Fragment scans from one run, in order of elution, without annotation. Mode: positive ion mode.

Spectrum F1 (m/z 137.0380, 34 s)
<pre>
* 94.0286 -> 649
* 99.9486 -> 450
* 117.0396 -> 699
* 119.0389 -> 999
* 121.0646 -> 550
</pre>

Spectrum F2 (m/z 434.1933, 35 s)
<pre>
* 164.9237 -> 41
* 169.0986 -> 34
* 170.1299 -> 33
* 191.1832 -> 38
* 201.0660 -> 68
* 222.1609 -> 39
* 252.0847 -> 39
* 273.0383 -> 38
* 320.9782 -> 35
* 323.1645 -> 48
* 326.2324 -> 55
* 347.1476 -> 41
* 367.1202 -> 35
* 368.0149 -> 36
* 374.1790 -> 62
* 381.0212 -> 50
* 392.1963 -> 38
* 416.1730 -> 40
* 417.1822 -> 56
* 431.2137 -> 34
* 432.1209 -> 35
* 434.1934 -> 999
</pre>

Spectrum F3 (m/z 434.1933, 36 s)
<pre>
* 127.0873 -> 55
* 130.0502 -> 45
* 159.0606 -> 61
* 159.0870 -> 54
* 159.1129 -> 50
* 166.9788 -> 50
* 169.0962 -> 109
* 202.0632 -> 54
* 254.1693 -> 57
* 257.2191 -> 50
* 283.1298 -> 50
* 292.0450 -> 50
* 310.8322 -> 47
* 329.1720 -> 66
* 336.1164 -> 50
* 362.9858 -> 68
* 377.9460 -> 68
* 392.1808 -> 109
* 406.1946 -> 57
* 415.1989 -> 47
* 417.1528 -> 102
* 434.1940 -> 999
</pre>

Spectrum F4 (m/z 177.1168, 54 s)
<pre>
* 84.0791 -> 476
* 91.0600 -> 338
* 95.0853 -> 522
* 128.9548 -> 384
* 132.9966 -> 307
* 135.9424 -> 369
* 136.9758 -> 430
* 158.9683 -> 999
* 160.0289 -> 461
* 164.0165 -> 630
</pre>

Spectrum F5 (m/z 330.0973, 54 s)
<pre>
* 86.0950 -> 98
* 109.0688 -> 82
* 112.0856 -> 80
* 131.0489 -> 90
* 134.0191 -> 96
* 144.1027 -> 90
* 157.0632 -> 85
* 162.0155 -> 93
* 185.0970 -> 80
* 190.0070 -> 69
* 195.0392 -> 88
* 198.8992 -> 128
* 215.1395 -> 191
* 223.0423 -> 999
* 240.0136 -> 90
* 242.9726 -> 72
* 278.0854 -> 93
* 279.9054 -> 106
* 300.0919 -> 74
* 303.1024 -> 117
* 304.7698 -> 77
* 312.0928 -> 194
</pre>

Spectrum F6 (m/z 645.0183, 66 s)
<pre>
* 218.9528 -> 444
* 226.0323 -> 666
* 246.0285 -> 666
* 252.0225 -> 500
* 283.0344 -> 694
* 297.0948 -> 610
* 324.9501 -> 583
* 418.0739 -> 527
* 442.0807 -> 777
* 457.0657 -> 444
* 459.0839 -> 639
* 485.9896 -> 527
* 516.4406 -> 999
* 531.0920 -> 666
* 535.5647 -> 749
* 544.6153 -> 610
* 565.8793 -> 749
* 592.9862 -> 888
* 602.2378 -> 500
* 631.4853 -> 777
* 638.0131 -> 721
</pre>

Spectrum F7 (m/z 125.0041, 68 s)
<pre>
* 84.9606 -> 999
* 90.9424 -> 46
* 102.9494 -> 78
* 102.9686 -> 279
* 113.0394 -> 73
</pre>

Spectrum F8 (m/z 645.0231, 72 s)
<pre>
* 219.9351 -> 159
* 222.9996 -> 345
* 290.9258 -> 292
* 341.9119 -> 301
* 348.0655 -> 309
* 441.4474 -> 141
* 482.8504 -> 150
* 518.3185 -> 177
* 550.7551 -> 221
* 553.8909 -> 371
* 554.9875 -> 168
* 577.0281 -> 203
* 591.7596 -> 186
* 634.7025 -> 186
* 641.5028 -> 221
* 641.7771 -> 327
* 643.2472 -> 177
* 645.0182 -> 999
</pre>

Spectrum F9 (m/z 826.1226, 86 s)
<pre>
* 125.9953 -> 72
* 158.9633 -> 47
* 188.0695 -> 253
* 205.0998 -> 350
* 276.1250 -> 75
* 286.9943 -> 47
* 377.9078 -> 66
* 382.9253 -> 63
* 438.4593 -> 55
* 463.4462 -> 42
* 475.9999 -> 49
* 478.9795 -> 42
* 541.0190 -> 66
* 558.0084 -> 85
* 568.1323 -> 66
* 622.0318 -> 999
* 623.0415 -> 83
* 624.0319 -> 47
* 644.0227 -> 99
* 663.8669 -> 47
* 678.2132 -> 50
* 801.5582 -> 44
</pre>

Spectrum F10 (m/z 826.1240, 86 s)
<pre>
* 188.0733 -> 162
* 189.0824 -> 62
* 205.0970 -> 96
* 311.9490 -> 52
* 410.9465 -> 42
* 455.9906 -> 47
* 459.1512 -> 44
* 622.0293 -> 999
* 623.0373 -> 196
</pre>

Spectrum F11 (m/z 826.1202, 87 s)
<pre>
* 146.0649 -> 83
* 164.9585 -> 57
* 185.0772 -> 43
* 188.0709 -> 122
* 205.1008 -> 165
* 261.0639 -> 53
* 353.9527 -> 43
* 373.9794 -> 61
* 386.0291 -> 53
* 393.9708 -> 49
* 412.9735 -> 40
* 475.9993 -> 40
* 498.9635 -> 43
* 513.4108 -> 51
* 538.9692 -> 50
* 539.9949 -> 51
* 547.0117 -> 40
* 558.0167 -> 76
* 622.0294 -> 999
* 623.0197 -> 96
* 667.2781 -> 40
</pre>

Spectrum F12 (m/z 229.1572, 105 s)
<pre>
* 86.0974 -> 960
* 116.0703 -> 999
* 138.9885 -> 112
* 146.9630 -> 90
* 153.0187 -> 56
* 157.0970 -> 63
* 181.9514 -> 56
* 185.1718 -> 78
* 186.9625 -> 73
* 204.9700 -> 53
* 211.1109 -> 51
* 223.9942 -> 68
* 229.1560 -> 625
</pre>

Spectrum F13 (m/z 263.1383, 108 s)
<pre>
* 261.0878 -> 57
* 261.1329 -> 999
* 263.1422 -> 314
</pre>

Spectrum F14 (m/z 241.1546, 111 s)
<pre>
* 89.0599 -> 999
* 90.0643 -> 855
* 91.0684 -> 168
* 133.0897 -> 761
* 134.0888 -> 124
* 142.0349 -> 124
* 152.0741 -> 173
* 152.0973 -> 134
* 153.0692 -> 183
* 178.1135 -> 475
* 196.1273 -> 282
* 199.0486 -> 143
* 202.0950 -> 178
* 212.0007 -> 124
* 213.1066 -> 198
* 221.0654 -> 257
* 222.1389 -> 148
* 224.0548 -> 109
* 227.1461 -> 213
* 232.0129 -> 148
* 239.1483 -> 346
* 241.1579 -> 272
</pre>

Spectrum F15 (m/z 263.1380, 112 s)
<pre>
* 245.0939 -> 49
* 261.1324 -> 999
* 263.1360 -> 400
</pre>

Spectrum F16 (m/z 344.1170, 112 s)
<pre>
* 121.0751 -> 65
* 136.0777 -> 89
* 138.0572 -> 58
* 165.0432 -> 61
* 167.0132 -> 58
* 176.0315 -> 73
* 177.0306 -> 56
* 190.0579 -> 110
* 207.0166 -> 79
* 207.0983 -> 156
* 227.0763 -> 105
* 237.0593 -> 999
* 280.1010 -> 51
* 310.3608 -> 56
* 317.1314 -> 84
* 319.3627 -> 63
* 325.0987 -> 70
* 326.1025 -> 257
* 327.1053 -> 66
* 328.1034 -> 100
* 330.1070 -> 70
* 342.1431 -> 107
</pre>

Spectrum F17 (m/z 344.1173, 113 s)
<pre>
* 101.0726 -> 42
* 140.0682 -> 49
* 146.0367 -> 50
* 151.0885 -> 56
* 179.0153 -> 79
* 182.0902 -> 45
* 194.0381 -> 59
* 207.1098 -> 49
* 208.0325 -> 55
* 208.1110 -> 44
* 221.0650 -> 85
* 225.0621 -> 52
* 226.0388 -> 44
* 235.0543 -> 45
* 237.0611 -> 999
* 238.0635 -> 183
* 239.0505 -> 120
* 265.0866 -> 49
* 326.1066 -> 106
* 327.1148 -> 58
* 340.0739 -> 58
* 344.1178 -> 70
</pre>

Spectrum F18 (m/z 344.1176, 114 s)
<pre>
* 132.0138 -> 63
* 163.0735 -> 54
* 179.0191 -> 51
* 181.0876 -> 110
* 194.0419 -> 58
* 205.0849 -> 166
* 210.0412 -> 43
* 221.0970 -> 42
* 226.0636 -> 74
* 227.0801 -> 50
* 237.0591 -> 999
* 238.0628 -> 214
* 239.0536 -> 63
* 314.1137 -> 53
* 326.1040 -> 254
* 344.1137 -> 117
</pre>

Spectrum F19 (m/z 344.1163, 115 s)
<pre>
* 161.0641 -> 56
* 179.0173 -> 50
* 181.0876 -> 110
* 205.0893 -> 113
* 206.0915 -> 72
* 207.0097 -> 73
* 208.1064 -> 59
* 221.1044 -> 60
* 237.0577 -> 999
* 238.0607 -> 152
* 239.0521 -> 61
* 326.1075 -> 207
* 327.0966 -> 51
* 344.1198 -> 100
</pre>

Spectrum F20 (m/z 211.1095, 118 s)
<pre>
* 84.0838 -> 104
* 86.0621 -> 58
* 96.0456 -> 121
* 108.8493 -> 70
* 120.0787 -> 55
* 122.0249 -> 106
* 122.1020 -> 241
* 125.9880 -> 77
* 130.0744 -> 55
* 137.0295 -> 72
* 139.1248 -> 186
* 149.1110 -> 80
* 150.0918 -> 58
* 152.0333 -> 265
* 163.9875 -> 77
* 167.1171 -> 89
* 175.0863 -> 63
* 187.0256 -> 60
* 194.0804 -> 176
* 195.1181 -> 65
* 200.1103 -> 58
* 211.1068 -> 999
</pre>

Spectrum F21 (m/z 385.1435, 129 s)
<pre>
* 179.0159 -> 76
* 181.0869 -> 670
* 193.0343 -> 114
* 194.0399 -> 285
* 196.0548 -> 81
* 204.0229 -> 120
* 206.0908 -> 64
* 207.0122 -> 103
* 210.0354 -> 69
* 222.1149 -> 74
* 225.0577 -> 122
* 227.0736 -> 150
* 237.0582 -> 764
* 238.0627 -> 118
* 239.0673 -> 122
* 264.1239 -> 76
* 296.0918 -> 80
* 314.1041 -> 377
* 315.1118 -> 68
* 326.1065 -> 515
* 327.1054 -> 68
* 385.1422 -> 999
</pre>

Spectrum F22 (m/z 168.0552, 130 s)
<pre>
* 80.9743 -> 58
* 83.0856 -> 63
* 91.0271 -> 56
* 102.9690 -> 81
* 116.9731 -> 48
* 126.0460 -> 106
* 139.0527 -> 142
* 140.9803 -> 63
* 146.0408 -> 115
* 150.0597 -> 111
* 162.0056 -> 92
* 168.0542 -> 999
</pre>

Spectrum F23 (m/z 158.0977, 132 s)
<pre>
* 97.0303 -> 76
* 106.9939 -> 212
* 118.0677 -> 44
* 122.0739 -> 106
* 125.0063 -> 108
* 128.9530 -> 45
* 130.0182 -> 40
* 130.0626 -> 63
* 131.0885 -> 42
* 140.0668 -> 55
* 143.0755 -> 525
* 158.0989 -> 999
</pre>

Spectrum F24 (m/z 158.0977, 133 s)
<pre>
* 84.0843 -> 57
* 111.9675 -> 39
* 115.0503 -> 48
* 116.9779 -> 72
* 125.0035 -> 133
* 128.9498 -> 50
* 132.9787 -> 57
* 135.9471 -> 85
* 143.0739 -> 370
* 146.9646 -> 57
* 148.0190 -> 57
* 158.0993 -> 999
</pre>

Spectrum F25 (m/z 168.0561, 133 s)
<pre>
* 74.9763 -> 67
* 84.9620 -> 227
* 96.0816 -> 67
* 120.9842 -> 81
* 122.0689 -> 60
* 125.9856 -> 49
* 133.0130 -> 69
* 135.0455 -> 79
* 136.0558 -> 90
* 139.0477 -> 116
* 140.9526 -> 44
* 143.9982 -> 106
* 144.0832 -> 88
* 148.0560 -> 51
* 151.0966 -> 157
* 163.0134 -> 97
* 168.0567 -> 999
</pre>

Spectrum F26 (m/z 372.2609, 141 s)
<pre>
* 88.0484 -> 96
* 130.0883 -> 93
* 131.0696 -> 90
* 133.0863 -> 200
* 149.0333 -> 99
* 161.1278 -> 87
* 177.1151 -> 136
* 183.0790 -> 128
* 188.0704 -> 96
* 259.2038 -> 93
* 276.9865 -> 93
* 283.1783 -> 87
* 308.1773 -> 99
* 327.2044 -> 999
* 328.2121 -> 177
* 329.2048 -> 168
* 337.1484 -> 139
* 339.0033 -> 183
* 349.0088 -> 125
* 354.1960 -> 125
* 355.1512 -> 134
* 372.2617 -> 674
</pre>

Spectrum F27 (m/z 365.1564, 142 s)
<pre>
* 305.1585 -> 118
* 306.1609 -> 42
* 363.1634 -> 999
* 365.1592 -> 335
</pre>

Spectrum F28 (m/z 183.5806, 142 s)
<pre>
* 100.9869 -> 59
* 103.0531 -> 43
* 110.0735 -> 45
* 112.9902 -> 68
* 115.9807 -> 67
* 117.0397 -> 53
* 126.0452 -> 195
* 131.9749 -> 96
* 135.0350 -> 78
* 139.0539 -> 419
* 140.0562 -> 54
* 143.9035 -> 42
* 145.0185 -> 127
* 148.0568 -> 157
* 155.9691 -> 74
* 159.9420 -> 43
* 159.9693 -> 172
* 161.0664 -> 999
* 163.0303 -> 132
* 176.9753 -> 88
* 181.0383 -> 88
</pre>

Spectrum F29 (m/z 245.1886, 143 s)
<pre>
* 86.0975 -> 999
* 124.0895 -> 46
* 132.1041 -> 78
* 160.0498 -> 45
* 194.0438 -> 43
* 226.0519 -> 40
* 245.1860 -> 608
</pre>

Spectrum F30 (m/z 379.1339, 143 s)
<pre>
* 86.0357 -> 40
* 128.1073 -> 75
* 145.0216 -> 35
* 163.0274 -> 47
* 173.1274 -> 39
* 177.0515 -> 38
* 214.0357 -> 36
* 221.0716 -> 58
* 225.1160 -> 40
* 241.0697 -> 42
* 243.0903 -> 40
* 251.0778 -> 56
* 265.0980 -> 41
* 277.0912 -> 52
* 290.0809 -> 39
* 308.1143 -> 39
* 319.1477 -> 40
* 346.8093 -> 39
* 351.1306 -> 39
* 369.6750 -> 41
* 377.1437 -> 205
* 379.1340 -> 999
</pre>

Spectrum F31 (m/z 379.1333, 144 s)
<pre>
* 84.0807 -> 50
* 113.0945 -> 50
* 150.0641 -> 50
* 173.0697 -> 53
* 184.1341 -> 53
* 199.0520 -> 61
* 212.7539 -> 58
* 213.8881 -> 46
* 216.0974 -> 48
* 229.1602 -> 51
* 251.0821 -> 123
* 261.1207 -> 53
* 275.0702 -> 50
* 317.1475 -> 48
* 317.6765 -> 86
* 318.1451 -> 91
* 319.1316 -> 112
* 321.1302 -> 96
* 335.9362 -> 50
* 345.8091 -> 59
* 376.8785 -> 59
* 377.1420 -> 999
</pre>

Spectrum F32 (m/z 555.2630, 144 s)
<pre>
* 120.0795 -> 50
* 153.0676 -> 84
* 177.0544 -> 50
* 177.0793 -> 54
* 186.0754 -> 57
* 213.1237 -> 71
* 230.1050 -> 57
* 231.0777 -> 80
* 231.1145 -> 52
* 378.2621 -> 73
* 393.2139 -> 182
* 394.2155 -> 114
* 414.2753 -> 54
* 430.1170 -> 71
* 433.7656 -> 57
* 467.0912 -> 55
* 510.5383 -> 59
* 520.0658 -> 57
* 538.2629 -> 75
* 552.2577 -> 89
* 553.1924 -> 456
* 555.2613 -> 999
</pre>

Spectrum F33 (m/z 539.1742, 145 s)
<pre>
* 113.0621 -> 72
* 165.1128 -> 72
* 191.0929 -> 79
* 200.0920 -> 84
* 207.0039 -> 64
* 304.0897 -> 72
* 366.0765 -> 96
* 372.0768 -> 64
* 381.0032 -> 96
* 388.0906 -> 84
* 395.4776 -> 69
* 407.1474 -> 89
* 419.2172 -> 91
* 420.2323 -> 81
* 422.3932 -> 113
* 439.2357 -> 138
* 441.6617 -> 81
* 479.7762 -> 72
* 499.2911 -> 96
* 536.1688 -> 84
* 537.2348 -> 67
* 539.1776 -> 999
</pre>

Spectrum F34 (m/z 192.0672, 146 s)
<pre>
* 132.0455 -> 63
* 146.0620 -> 999
* 174.0560 -> 538
* 192.0661 -> 251
</pre>

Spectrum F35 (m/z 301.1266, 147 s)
<pre>
* 111.0262 -> 105
* 142.1234 -> 99
* 157.1120 -> 151
* 157.1386 -> 155
* 182.9185 -> 92
* 183.1046 -> 115
* 185.1326 -> 141
* 193.0986 -> 115
* 193.1625 -> 184
* 200.1440 -> 108
* 221.0371 -> 125
* 228.0571 -> 112
* 231.1803 -> 102
* 235.0676 -> 112
* 243.0654 -> 122
* 258.0963 -> 128
* 262.1219 -> 112
* 279.1282 -> 151
* 283.1110 -> 148
* 283.1877 -> 118
* 299.1469 -> 95
* 301.1249 -> 999
</pre>

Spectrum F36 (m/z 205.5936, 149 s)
<pre>
* 107.0008 -> 47
* 119.0076 -> 50
* 133.0863 -> 47
* 137.0148 -> 132
* 138.0447 -> 48
* 139.0536 -> 166
* 140.9501 -> 48
* 145.0196 -> 160
* 148.0550 -> 60
* 150.0240 -> 81
* 157.0150 -> 63
* 161.0668 -> 762
* 163.0293 -> 374
* 164.0323 -> 54
* 174.0702 -> 48
* 181.0410 -> 200
* 182.0128 -> 50
* 183.0794 -> 999
* 184.0798 -> 184
* 189.0447 -> 170
* 196.0943 -> 50
* 203.1736 -> 68
</pre>

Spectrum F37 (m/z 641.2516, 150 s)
<pre>
* 89.0608 -> 152
* 133.0864 -> 216
* 156.0134 -> 130
* 177.1135 -> 122
* 271.0317 -> 112
* 371.2278 -> 999
* 372.2318 -> 158
</pre>

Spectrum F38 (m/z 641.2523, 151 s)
<pre>
* 89.0606 -> 158
* 133.0844 -> 256
* 156.0122 -> 99
* 177.1174 -> 97
* 271.0349 -> 134
* 371.2278 -> 999
* 372.2323 -> 226
* 373.2319 -> 50
</pre>

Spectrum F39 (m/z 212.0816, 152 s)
<pre>
* 105.0752 -> 31
* 115.0054 -> 39
* 131.9758 -> 27
* 136.0792 -> 45
* 139.0543 -> 150
* 148.0602 -> 144
* 150.9703 -> 42
* 161.0669 -> 203
* 163.0233 -> 21
* 166.1307 -> 49
* 168.0584 -> 56
* 174.0750 -> 33
* 182.1483 -> 23
* 183.0801 -> 243
* 195.1884 -> 20
* 196.1285 -> 36
* 202.0628 -> 34
* 210.0917 -> 45
* 212.0827 -> 999
</pre>

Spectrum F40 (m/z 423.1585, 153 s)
<pre>
* 120.0460 -> 91
* 120.0651 -> 84
* 123.1226 -> 114
* 145.0223 -> 75
* 145.0607 -> 88
* 151.1118 -> 98
* 163.0318 -> 70
* 193.1458 -> 68
* 210.0887 -> 86
* 213.1299 -> 79
* 215.1268 -> 68
* 221.0130 -> 68
* 242.9707 -> 70
* 247.0114 -> 77
* 321.1257 -> 86
* 344.3566 -> 77
* 363.1646 -> 380
* 374.3608 -> 75
* 376.1992 -> 88
* 407.1736 -> 84
* 421.1675 -> 999
* 423.1588 -> 664
</pre>

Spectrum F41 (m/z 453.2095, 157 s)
<pre>
* 393.2093 -> 77
* 451.2126 -> 741
* 453.2094 -> 999
</pre>

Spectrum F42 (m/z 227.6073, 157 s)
<pre>
* 90.1093 -> 68
* 96.9743 -> 62
* 133.0943 -> 62
* 139.0541 -> 295
* 145.0183 -> 148
* 145.1038 -> 60
* 161.0345 -> 60
* 161.0658 -> 687
* 163.0294 -> 557
* 174.0753 -> 141
* 175.0637 -> 75
* 180.1040 -> 68
* 180.9340 -> 56
* 183.0784 -> 557
* 189.0443 -> 429
* 205.0923 -> 999
* 206.0917 -> 104
* 207.0565 -> 599
* 208.0614 -> 53
* 208.0993 -> 98
* 209.1016 -> 71
* 210.0986 -> 94
</pre>

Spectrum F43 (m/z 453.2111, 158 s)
<pre>
* 393.2102 -> 122
* 451.2151 -> 999
* 453.2151 -> 195
</pre>

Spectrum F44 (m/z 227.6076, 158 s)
<pre>
* 100.9917 -> 159
* 121.1004 -> 103
* 126.0406 -> 75
* 131.9963 -> 77
* 139.0522 -> 129
* 145.0165 -> 153
* 149.0633 -> 77
* 161.0648 -> 373
* 163.0273 -> 111
* 163.0722 -> 77
* 174.0751 -> 166
* 181.0201 -> 101
* 181.0407 -> 139
* 183.0798 -> 319
* 189.0402 -> 309
* 196.0991 -> 93
* 205.0921 -> 999
* 206.0979 -> 123
* 207.0549 -> 456
* 209.0495 -> 77
* 209.1224 -> 141
* 225.0654 -> 190
</pre>

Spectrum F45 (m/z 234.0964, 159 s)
<pre>
* 135.9453 -> 86
* 139.1084 -> 118
* 152.0598 -> 204
* 155.9754 -> 98
* 159.0493 -> 124
* 163.0291 -> 147
* 166.9473 -> 95
* 174.0735 -> 268
* 177.0464 -> 173
* 181.0623 -> 92
* 183.0760 -> 216
* 191.1477 -> 95
* 196.0025 -> 95
* 196.0862 -> 144
* 205.0324 -> 121
* 205.0941 -> 265
* 206.0979 -> 179
* 207.0514 -> 127
* 208.0502 -> 86
* 211.1499 -> 109
* 212.0798 -> 89
* 234.1002 -> 999
</pre>

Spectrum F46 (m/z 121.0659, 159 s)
<pre>
* 93.0726 -> 205
* 106.0808 -> 63
* 118.0299 -> 58
* 121.0651 -> 999
</pre>

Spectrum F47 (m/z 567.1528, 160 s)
<pre>
* 160.9918 -> 103
* 172.0450 -> 90
* 205.0182 -> 211
* 223.0278 -> 420
* 235.0293 -> 146
* 241.0380 -> 772
* 242.0396 -> 112
* 253.0392 -> 303
* 271.0507 -> 999
* 272.0516 -> 117
* 313.0863 -> 88
* 325.0753 -> 115
* 329.0967 -> 88
* 371.0875 -> 103
* 389.0918 -> 105
* 390.1016 -> 132
* 401.0878 -> 860
* 402.0963 -> 222
* 419.1002 -> 801
* 427.0290 -> 83
* 435.0611 -> 99
* 529.1331 -> 90
</pre>

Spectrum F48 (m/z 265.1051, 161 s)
<pre>
* 94.0753 -> 50
* 122.0721 -> 82
* 123.1189 -> 66
* 124.0811 -> 76
* 127.0433 -> 84
* 133.0280 -> 45
* 137.0616 -> 84
* 137.0964 -> 84
* 156.0825 -> 87
* 191.0652 -> 92
* 196.0652 -> 50
* 222.1010 -> 47
* 223.0257 -> 58
* 223.0518 -> 74
* 229.1329 -> 71
* 241.0397 -> 82
* 241.1117 -> 103
* 246.0333 -> 66
* 256.1671 -> 63
* 259.0819 -> 66
* 265.1090 -> 999
</pre>

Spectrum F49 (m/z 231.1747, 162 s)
<pre>
* 86.0970 -> 999
* 93.0695 -> 127
* 107.0887 -> 90
* 129.1047 -> 94
* 131.0850 -> 104
* 132.1024 -> 171
* 135.1095 -> 114
* 138.0495 -> 87
* 147.0516 -> 77
* 150.0949 -> 87
* 160.1187 -> 94
* 165.0041 -> 67
* 165.1372 -> 111
* 185.1287 -> 101
* 207.1139 -> 67
* 212.1411 -> 117
* 213.1248 -> 67
* 222.0100 -> 54
* 222.8979 -> 57
* 227.0276 -> 101
</pre>

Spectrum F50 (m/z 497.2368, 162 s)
<pre>
* 326.0982 -> 14
* 329.2263 -> 15
* 495.2412 -> 343
* 497.2374 -> 999
</pre>

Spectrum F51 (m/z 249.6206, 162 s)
<pre>
* 135.1191 -> 44
* 139.0547 -> 50
* 145.0183 -> 378
* 161.0662 -> 213
* 163.0300 -> 378
* 174.0751 -> 108
* 181.0371 -> 94
* 182.0996 -> 46
* 183.0785 -> 121
* 185.0725 -> 44
* 189.0469 -> 133
* 196.0867 -> 165
* 205.0454 -> 44
* 205.0930 -> 481
* 206.1009 -> 53
* 207.0543 -> 627
* 218.1045 -> 45
* 225.0628 -> 110
* 227.1043 -> 999
* 228.1085 -> 87
* 233.0723 -> 324
</pre>

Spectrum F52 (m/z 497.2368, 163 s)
<pre>
* 437.2364 -> 95
* 495.2419 -> 999
* 497.2360 -> 999
</pre>

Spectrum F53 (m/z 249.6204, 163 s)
<pre>
* 107.0723 -> 69
* 126.0460 -> 185
* 139.0545 -> 292
* 145.0198 -> 155
* 161.0657 -> 234
* 163.0298 -> 227
* 174.0707 -> 55
* 178.0671 -> 42
* 181.0401 -> 107
* 183.0803 -> 294
* 184.0780 -> 81
* 189.0427 -> 132
* 196.0862 -> 127
* 205.0959 -> 408
* 207.0558 -> 474
* 208.0599 -> 55
* 218.0977 -> 58
* 225.0640 -> 190
* 227.1049 -> 999
* 227.8121 -> 53
* 233.0714 -> 449
* 234.0760 -> 56
</pre>

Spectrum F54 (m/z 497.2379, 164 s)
<pre>
* 437.2360 -> 137
* 495.2418 -> 999
* 497.2396 -> 144
</pre>

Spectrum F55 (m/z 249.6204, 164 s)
<pre>
* 139.0541 -> 411
* 145.0172 -> 105
* 155.1490 -> 99
* 161.0660 -> 686
* 163.0316 -> 196
* 168.1675 -> 126
* 179.0100 -> 84
* 183.0768 -> 332
* 188.1068 -> 86
* 189.0463 -> 513
* 190.0561 -> 97
* 195.0540 -> 99
* 196.0902 -> 107
* 198.0987 -> 84
* 200.9743 -> 89
* 205.0898 -> 712
* 207.0569 -> 395
* 218.1037 -> 136
* 225.0620 -> 118
* 227.1044 -> 999
* 233.0708 -> 128
* 240.1094 -> 99
</pre>

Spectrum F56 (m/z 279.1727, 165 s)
<pre>
* 85.0635 -> 57
* 86.0982 -> 462
* 95.0856 -> 57
* 110.0748 -> 55
* 111.0419 -> 70
* 117.0731 -> 79
* 120.0825 -> 999
* 127.0821 -> 62
* 169.9303 -> 53
* 180.1016 -> 55
* 217.1496 -> 87
* 219.1020 -> 62
* 222.0819 -> 79
* 231.1441 -> 55
* 232.8734 -> 66
* 234.0259 -> 66
* 234.0686 -> 62
* 246.1649 -> 62
* 252.1397 -> 57
* 257.0834 -> 79
* 275.0787 -> 60
* 279.1714 -> 654
</pre>

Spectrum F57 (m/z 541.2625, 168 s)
<pre>
* 200.1047 -> 10
* 218.0750 -> 11
* 229.1581 -> 15
* 244.1183 -> 10
* 275.1132 -> 10
* 316.1500 -> 10
* 346.0211 -> 10
* 352.0668 -> 12
* 368.6987 -> 10
* 370.1215 -> 13
* 376.2002 -> 14
* 404.4921 -> 11
* 411.0777 -> 11
* 423.2084 -> 10
* 439.1947 -> 10
* 464.2335 -> 13
* 468.1658 -> 10
* 483.1041 -> 15
* 484.1401 -> 13
* 498.2552 -> 10
* 539.2676 -> 228
* 541.2632 -> 999
</pre>

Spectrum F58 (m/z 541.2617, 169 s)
<pre>
* 481.2622 -> 71
* 539.2673 -> 845
* 541.2613 -> 999
</pre>

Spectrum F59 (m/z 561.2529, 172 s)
<pre>
* 89.0611 -> 640
* 103.0405 -> 138
* 133.0883 -> 412
* 139.0890 -> 99
* 149.0495 -> 75
* 177.1147 -> 260
* 221.1393 -> 112
* 253.1235 -> 71
* 265.1102 -> 88
* 265.1601 -> 112
* 309.2290 -> 75
* 327.2134 -> 88
* 398.0780 -> 82
* 503.3183 -> 133
* 529.3046 -> 112
* 537.0180 -> 75
* 547.2256 -> 75
* 547.3348 -> 999
* 548.3417 -> 187
* 559.2386 -> 135
* 559.3060 -> 116
* 561.2469 -> 760
</pre>

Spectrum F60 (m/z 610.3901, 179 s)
<pre>
* 89.0605 -> 264
* 133.0865 -> 270
* 177.1124 -> 108
* 591.3585 -> 453
* 592.3632 -> 141
* 608.3853 -> 999
* 610.3901 -> 69
</pre>

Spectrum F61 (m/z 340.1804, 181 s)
<pre>
* 80.0521 -> 10
* 89.0339 -> 8
* 89.0575 -> 26
* 90.0652 -> 12
* 109.9899 -> 8
* 117.0972 -> 9
* 133.0871 -> 16
* 142.0379 -> 9
* 144.0770 -> 15
* 178.1195 -> 12
* 186.0612 -> 9
* 188.1086 -> 18
* 210.1173 -> 13
* 232.1326 -> 21
* 241.1196 -> 9
* 277.0945 -> 12
* 319.1277 -> 9
* 328.6502 -> 10
* 329.6850 -> 14
* 337.6733 -> 13
* 338.1691 -> 31
* 340.1797 -> 999
</pre>

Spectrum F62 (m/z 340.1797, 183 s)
<pre>
* 89.0607 -> 18
* 90.0386 -> 6
* 133.0882 -> 17
* 144.0851 -> 7
* 153.0903 -> 6
* 166.0889 -> 17
* 167.0211 -> 7
* 177.1132 -> 17
* 178.1178 -> 10
* 182.0814 -> 7
* 183.0875 -> 7
* 188.1037 -> 9
* 195.1223 -> 6
* 210.1207 -> 6
* 251.0778 -> 7
* 291.1907 -> 6
* 325.1855 -> 10
* 329.6925 -> 23
* 332.9361 -> 6
* 337.6696 -> 15
* 338.1722 -> 18
* 340.1801 -> 999
</pre>

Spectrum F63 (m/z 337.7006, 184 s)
<pre>
* 89.0605 -> 999
* 120.0847 -> 131
* 133.0877 -> 581
* 143.1202 -> 289
* 163.0325 -> 205
* 164.0719 -> 240
* 166.0934 -> 504
* 174.0728 -> 124
* 177.1149 -> 242
* 178.1184 -> 151
* 182.0840 -> 346
* 188.1031 -> 250
* 207.0537 -> 148
* 210.1213 -> 188
* 219.1053 -> 129
* 232.1273 -> 163
* 233.0715 -> 331
* 251.0836 -> 131
* 277.1023 -> 166
* 315.1593 -> 309
* 316.1534 -> 166
* 321.1276 -> 138
</pre>

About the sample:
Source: Homo sapiens
Acquired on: maXis
Study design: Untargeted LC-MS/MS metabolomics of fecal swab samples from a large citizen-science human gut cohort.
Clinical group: healthy
Extract: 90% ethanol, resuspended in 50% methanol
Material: feces
Study: AmericanGut3K dataset
Keywords: Fecal
